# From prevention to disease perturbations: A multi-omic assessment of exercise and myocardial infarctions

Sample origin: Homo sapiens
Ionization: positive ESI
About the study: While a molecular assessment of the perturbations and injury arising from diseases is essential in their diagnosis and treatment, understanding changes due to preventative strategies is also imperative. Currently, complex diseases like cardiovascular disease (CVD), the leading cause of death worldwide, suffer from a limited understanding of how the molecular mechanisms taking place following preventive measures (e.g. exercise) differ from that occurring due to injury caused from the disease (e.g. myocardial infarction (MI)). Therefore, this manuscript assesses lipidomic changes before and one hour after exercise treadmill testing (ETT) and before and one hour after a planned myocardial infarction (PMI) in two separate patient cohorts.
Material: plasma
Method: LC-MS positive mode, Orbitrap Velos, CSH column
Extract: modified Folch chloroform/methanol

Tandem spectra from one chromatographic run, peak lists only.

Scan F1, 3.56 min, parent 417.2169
Mz: [91.0386, 108.9831, 117.0844, 119.0489, 120.0546, 121.0298, 127.0163, 127.9760, 132.9950, 134.0228, 145.0803, 151.1586, 248.1008, 277.0487, 278.0348, 279.0862, 280.1210, 295.0707, 296.0580, 297.0876, 398.1427, 399.2808]
intensity: [3, 1, 1, 100, 61, 6, 7, 3, 6, 3, 2, 1, 2, 2, 5, 2, 2, 8, 17, 6, 1, 2]

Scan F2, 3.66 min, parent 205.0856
Mz: [162.9271, 164.9203, 175.8328, 178.9604, 181.9337, 205.0889]
intensity: [7, 25, 8, 12, 7, 100]

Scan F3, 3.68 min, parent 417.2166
Mz: [91.0096, 108.0871, 119.0853, 120.0884, 121.0916, 153.9979, 171.1800, 274.1995, 285.0458, 389.6803]
intensity: [5, 5, 100, 73, 10, 5, 5, 6, 5, 5]

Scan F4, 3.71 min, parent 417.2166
Mz: [91.0891, 109.0612, 117.0716, 118.0692, 119.0031, 120.0345, 121.0533, 127.0430, 128.0832, 133.0144, 134.0761, 152.0797, 247.0918, 248.0909, 259.9890, 277.1140, 278.0822, 280.0800, 295.0643, 296.0540, 297.1678, 398.1599]
intensity: [3, 1, 2, 1, 100, 67, 2, 9, 3, 6, 3, 1, 2, 3, 2, 3, 7, 2, 11, 19, 2, 2]

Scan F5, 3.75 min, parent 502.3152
Mz: [119.0877, 204.1089, 264.3027, 280.3047, 295.1259, 344.8524, 366.9316, 368.2919, 373.1721, 397.2594, 415.1810, 416.1016, 425.2987, 442.0256, 444.7606, 457.2715, 458.9359, 466.6906, 467.4460, 484.2679, 485.2388, 493.8846]
intensity: [3, 2, 6, 5, 3, 2, 2, 5, 2, 2, 100, 2, 4, 3, 2, 2, 2, 3, 2, 8, 24, 3]

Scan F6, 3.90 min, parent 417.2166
Mz: [91.1003, 92.0502, 109.0466, 119.0496, 120.0314, 126.9969, 128.0680, 133.0149, 134.0851, 145.0575, 151.0436, 152.1208, 247.0843, 248.0661, 260.0705, 277.0362, 278.0400, 279.1093, 280.0523, 295.0758, 296.0629, 398.1877]
intensity: [4, 2, 2, 100, 65, 8, 3, 5, 3, 1, 2, 1, 2, 3, 2, 3, 5, 2, 3, 10, 17, 2]

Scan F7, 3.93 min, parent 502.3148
Mz: [119.0514, 241.1163, 280.2505, 281.0624, 295.2637, 341.1354, 359.3399, 397.2613, 413.2194, 415.2007, 416.2226, 417.1253, 442.1362, 444.1758, 453.1395, 457.5065, 467.4522, 483.3902, 484.2697, 485.4368, 493.2562, 493.8747]
intensity: [2, 2, 3, 1, 3, 1, 1, 3, 1, 100, 2, 2, 1, 2, 2, 5, 4, 3, 4, 12, 2, 6]

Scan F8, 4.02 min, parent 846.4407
Mz: [282.8566, 432.2655, 437.5078, 438.2557, 464.1967, 536.1281, 549.6566, 575.5732, 580.1797, 599.3100, 711.3443, 713.0346, 761.1791, 783.2881, 787.1179, 788.4185, 809.0460, 810.1953, 811.2005, 815.1881, 828.2941, 829.5826]
intensity: [14, 48, 25, 89, 19, 23, 25, 14, 13, 15, 15, 22, 100, 40, 26, 58, 19, 65, 22, 33, 20, 45]

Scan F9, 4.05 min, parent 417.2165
Mz: [91.0777, 109.0818, 115.0855, 117.0954, 119.0916, 120.0377, 126.9829, 128.0172, 133.0277, 134.0508, 145.0239, 151.0585, 247.0445, 248.1662, 260.0914, 277.0423, 278.0549, 279.0722, 280.0829, 295.0771, 296.0773, 398.1657]
intensity: [3, 1, 1, 1, 100, 62, 7, 3, 6, 3, 1, 2, 2, 2, 1, 3, 5, 2, 3, 11, 17, 1]

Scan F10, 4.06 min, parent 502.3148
Mz: [280.8857, 295.0725, 368.2052, 397.3295, 415.1684, 415.9561, 478.1836, 484.2331, 485.3000, 493.7470]
intensity: [2, 3, 1, 4, 100, 2, 1, 3, 11, 2]

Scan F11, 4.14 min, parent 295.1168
Mz: [96.9780, 98.9939, 109.0675, 127.0049, 133.0136, 144.9820, 151.0327, 229.0342, 235.1136, 247.1398, 259.1454, 277.0909]
intensity: [16, 3, 3, 15, 100, 11, 25, 5, 1, 2, 3, 90]

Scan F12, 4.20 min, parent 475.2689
Mz: [119.0619, 195.0765, 207.2524, 215.2499, 239.2566, 264.1852, 303.1221, 339.3083, 340.1465, 341.2087, 342.7560, 357.2853, 359.0770, 377.2205, 392.9165, 398.1609, 403.1442, 415.1907, 416.2633, 418.2746, 449.0380, 457.3225]
intensity: [3, 19, 3, 3, 4, 4, 24, 5, 5, 14, 3, 6, 8, 3, 5, 3, 7, 100, 100, 4, 5, 28]
